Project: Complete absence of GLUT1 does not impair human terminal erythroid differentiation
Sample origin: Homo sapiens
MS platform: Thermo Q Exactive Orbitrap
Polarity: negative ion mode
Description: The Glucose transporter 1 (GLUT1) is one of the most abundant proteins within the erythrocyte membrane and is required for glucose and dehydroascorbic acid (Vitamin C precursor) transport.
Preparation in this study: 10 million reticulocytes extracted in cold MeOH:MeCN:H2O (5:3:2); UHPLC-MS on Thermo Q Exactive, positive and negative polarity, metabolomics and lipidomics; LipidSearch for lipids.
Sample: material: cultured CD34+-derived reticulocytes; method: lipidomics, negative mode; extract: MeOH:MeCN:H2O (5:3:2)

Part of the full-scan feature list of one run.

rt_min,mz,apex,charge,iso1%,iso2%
0.54,218.093,1.1e4,-,-,-
0.55,164.894,4.8e4,-,-,-
0.55,158.892,4.4e4,-,-,-
0.55,194.955,2.5e4,-,-,-
0.55,343.130,1.7e4,-,-,-
0.55,329.115,1.4e4,-,-,-
0.55,241.108,1.2e4,-,-,-
0.56,159.893,7.5e4,-,-,-
0.56,329.143,2.8e4,-,-,-
0.56,153.091,2.0e4,-,-,-
0.56,167.107,1.7e4,-,-,-
0.56,234.158,1.5e4,-,-,-
0.57,313.166,3.2e4,-,-,-
0.57,211.097,2.4e4,-,-,-
0.57,279.160,6.7e4,-,-,-
0.57,240.871,1.6e4,-,-,-
0.57,1028.160,1.6e4,-,-,-
0.57,201.021,1.6e4,-,-,-
0.57,285.026,1.4e4,-,-,-
0.58,176.980,5.9e4,-,-,-
0.58,215.165,2.0e4,-,-,-
0.58,236.079,1.4e4,-,-,-
0.58,339.992,1.3e4,-,-,-
0.59,307.155,2.6e4,-,-,-
0.59,253.144,1.4e4,-,-,-
0.59,318.973,1.9e4,-,-,-
0.59,241.144,1.4e4,-,-,-
0.61,265.181,4.5e4,-,-,-
0.61,160.892,8.0e4,-,-,-
0.61,271.109,4.6e4,-,-,-
0.61,205.159,4.5e4,-,-,-
0.61,203.904,2.3e4,-,-,-
0.61,200.903,1.9e4,-,-,-
0.61,243.160,1.7e4,-,-,-
0.61,263.165,1.4e4,-,-,-
0.62,277.145,1.3e5,1,18,-
0.62,291.160,3.9e4,-,-,-
0.62,253.098,3.2e4,-,-,-
0.63,142.050,1.5e4,-,-,-
0.63,294.179,1.5e4,-,-,-
0.63,182.950,1.2e4,-,-,-
0.63,206.905,2.3e4,-,-,-
0.63,212.129,2.2e4,-,-,-
0.63,875.146,1.4e4,-,-,-
0.63,289.167,1.3e4,-,-,-
0.63,238.870,1.2e4,-,-,-
0.63,299.026,1.1e4,-,-,-
0.63,200.129,1.0e4,-,-,-
0.64,162.892,1.1e5,-,-,-
0.64,140.071,8.8e4,-,-,-
0.64,141.021,4.5e4,-,-,-
0.64,159.938,2.6e4,-,-,-
0.64,251.129,1.3e4,-,-,-
0.64,167.070,1.2e4,-,-,-
0.64,270.215,1.1e4,-,-,-
0.65,187.133,2.0e4,-,-,-
0.65,141.191,1.7e4,-,-,-
0.65,225.149,1.6e4,-,-,-
0.65,240.059,1.4e4,-,-,-
0.66,1177.178,1.4e4,-,-,-
0.66,224.104,1.0e4,-,-,-
0.67,177.066,1.7e4,-,-,-
0.67,343.213,1.5e4,-,-,-
0.67,241.012,1.2e4,-,-,-
0.68,273.136,1.1e4,-,-,-
0.68,235.978,5.0e4,-,-,-
0.68,141.021,2.8e4,-,-,-
0.68,187.009,1.3e4,-,-,-
0.69,268.983,4.9e4,-,-,-
0.69,141.010,2.8e4,-,-,-
0.69,325.166,1.5e4,-,-,-
0.69,312.973,1.5e4,-,-,-
0.69,281.176,1.5e4,-,-,-
0.69,221.104,1.2e4,-,-,-
0.69,214.924,1.2e4,-,-,-
0.69,198.124,1.2e4,-,-,-
0.70,186.113,2.8e4,-,-,-
0.70,307.114,2.5e4,-,-,-
0.70,201.066,2.2e4,-,-,-
0.70,319.070,1.4e4,-,-,-
0.70,308.162,1.3e4,-,-,-
0.70,237.871,1.1e4,-,-,-
0.71,241.085,5.0e4,-,-,-
0.71,204.903,4.7e4,-,-,-
0.71,210.124,3.3e4,-,-,-
0.71,165.055,2.3e4,-,-,-
0.71,174.933,1.7e4,-,-,-
0.71,285.120,1.5e4,-,-,-
0.71,1115.211,1.3e4,-,-,-
0.71,285.026,1.2e4,-,-,-
0.71,156.894,7.0e4,-,-,-
0.71,126.055,3.1e4,-,-,-
0.71,264.135,1.7e4,-,-,-
0.71,265.050,1.3e4,-,-,-
0.71,745.139,1.1e4,-,-,-
0.72,257.151,2.0e4,-,-,-
0.72,201.149,1.3e4,-,-,-
0.72,239.201,1.2e4,-,-,-
0.73,247.170,1.0e5,1,18,-
0.73,327.181,2.1e4,-,-,-
0.73,163.060,1.6e4,-,-,-
0.73,249.149,1.3e4,-,-,-
0.73,299.026,1.1e4,-,-,-
0.73,201.904,3.2e4,-,-,-
0.73,240.135,1.5e4,-,-,-
0.73,218.129,1.3e4,-,-,-
0.73,233.104,1.3e4,-,-,-
0.73,187.108,1.1e4,-,-,-
0.74,152.082,2.9e4,-,-,-
0.74,171.113,2.5e4,-,-,-
0.74,147.067,2.0e4,-,-,-
0.74,225.160,1.6e4,-,-,-
0.74,143.081,1.4e4,-,-,-
0.74,307.958,1.1e4,-,-,-
0.74,221.154,8.7e3,-,-,-
0.75,255.079,8.8e4,-,-,-
0.75,257.076,2.8e4,-,-,-
0.75,169.061,1.8e4,-,-,-
0.75,160.051,1.4e4,-,-,-
0.75,215.128,1.2e4,-,-,-
0.75,1175.179,1.1e4,-,-,-
0.76,202.903,3.6e4,-,-,-
0.76,141.022,3.0e4,-,-,-
0.76,172.105,1.4e4,-,-,-
0.76,270.252,1.4e4,-,-,-
0.76,206.129,1.4e4,-,-,-
0.76,301.144,1.2e4,-,-,-
0.76,133.051,1.2e4,-,-,-
0.76,198.856,9.8e3,-,-,-
0.76,296.162,9.6e3,-,-,-
0.76,137.071,1.3e5,-,-,-
0.76,153.066,4.3e4,-,-,-
0.76,179.082,4.1e4,-,-,-
0.76,135.055,3.1e4,-,-,-
0.76,177.102,2.6e4,-,-,-
0.76,301.121,1.9e4,-,-,-
0.76,235.120,1.8e4,-,-,-
0.76,171.077,1.5e4,-,-,-
0.76,184.108,1.3e4,-,-,-
0.76,244.120,1.3e4,-,-,-
0.76,192.853,1.1e4,-,-,-
0.76,162.019,1.1e4,-,-,-
0.76,259.120,1.0e4,-,-,-
0.77,178.098,1.6e5,-,-,-
0.77,168.113,2.2e4,-,-,-
0.77,154.050,2.0e4,-,-,-
0.77,275.151,1.9e4,-,-,-
0.78,1115.211,9.5e3,-,-,-
0.78,238.912,1.2e4,-,-,-
0.79,183.113,8.5e4,-,-,-
0.79,266.151,1.7e4,-,-,-
0.79,207.124,1.2e4,-,-,-
0.79,301.167,1.2e4,-,-,-
0.79,251.140,1.0e4,-,-,-
0.80,176.082,7.0e4,-,-,-
0.80,167.082,7.0e4,-,-,-
0.80,148.050,4.2e4,-,-,-
0.80,222.124,4.1e4,-,-,-
0.80,208.109,3.9e4,-,-,-
0.80,255.135,3.2e4,-,-,-
0.80,174.066,2.7e4,-,-,-
0.80,229.109,2.6e4,-,-,-
0.80,133.039,2.5e4,-,-,-
0.80,250.120,2.5e4,-,-,-
0.80,192.077,2.3e4,-,-,-
0.80,131.035,2.3e4,-,-,-
0.80,145.051,1.9e4,-,-,-
0.80,173.081,1.8e4,-,-,-
0.80,287.151,1.7e4,-,-,-
0.80,221.104,1.5e4,-,-,-
0.80,253.156,1.4e4,-,-,-
0.80,151.070,1.3e4,-,-,-
0.80,214.144,1.2e4,-,-,-
0.80,212.140,1.1e4,-,-,-
0.80,138.074,1.1e4,-,-,-
0.80,241.109,1.1e4,-,-,-
0.80,164.082,1.1e5,-,-,-
0.80,125.071,6.9e4,-,-,-
0.80,151.087,6.4e4,-,-,-
0.80,169.097,5.9e4,-,-,-
0.80,212.104,4.3e4,-,-,-
0.80,234.125,3.4e4,-,-,-
0.80,206.093,3.4e4,-,-,-
0.80,136.050,2.6e4,-,-,-
0.80,180.077,2.6e4,-,-,-
0.80,134.035,2.5e4,-,-,-
0.80,164.071,2.3e4,-,-,-
0.80,391.174,2.1e4,-,-,-
0.80,185.092,2.1e4,-,-,-
0.80,270.146,2.1e4,-,-,-
0.80,331.153,1.9e4,-,-,-
0.80,249.136,1.9e4,-,-,-
0.80,219.113,1.8e4,-,-,-
0.80,226.119,1.8e4,-,-,-
0.80,146.081,1.7e4,-,-,-
0.80,289.167,1.6e4,-,-,-
0.80,134.071,1.4e4,-,-,-
0.80,173.092,1.2e4,-,-,-
0.81,153.102,1.2e5,-,-,-
0.81,149.071,1.0e5,-,-,-
